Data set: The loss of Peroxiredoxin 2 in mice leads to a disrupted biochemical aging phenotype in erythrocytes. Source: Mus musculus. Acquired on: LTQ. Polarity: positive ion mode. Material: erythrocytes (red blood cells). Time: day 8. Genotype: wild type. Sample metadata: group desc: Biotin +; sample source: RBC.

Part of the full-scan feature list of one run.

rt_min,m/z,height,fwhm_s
0.67,427.9,1.2e4,2
0.67,314.0,7.4e3,3
0.67,277.0,6.3e4,2
0.67,209.2,5.9e4,2
0.67,383.8,3.6e4,2
0.67,225.2,3.4e4,2
0.67,383.1,3.0e4,2
0.67,228.1,2.1e4,2
0.68,268.1,6.6e4,3
0.68,307.0,2.2e4,2
0.68,251.1,1.7e4,5
0.68,267.2,1.5e4,3
0.69,338.2,5.5e4,3
0.69,201.2,5.4e4,3
0.69,187.1,4.9e4,5
0.69,471.9,4.1e4,2
0.69,284.3,3.6e4,4
0.69,373.1,1.8e4,2
0.69,360.0,1.5e4,2
0.69,302.5,1.2e4,3
0.69,334.7,9.7e3,2
0.69,355.0,2.2e4,2
0.69,193.2,2.1e4,2
0.69,200.2,1.6e4,5
0.69,247.2,1.1e4,3
0.70,204.2,6.3e4,3
0.70,220.1,5.0e4,3
0.70,248.1,4.0e4,3
0.70,114.2,3.1e4,3
0.70,219.2,3.1e4,3
0.70,471.5,2.4e4,3
0.70,221.1,1.6e4,4
0.71,243.0,1.4e4,4
0.71,101.2,1.2e4,11
0.71,252.1,7.0e3,2
0.71,371.0,1.9e4,30
0.71,345.9,1.5e4,2
0.71,278.1,1.4e4,3
0.71,276.3,1.1e4,3
0.71,113.1,9.5e3,9
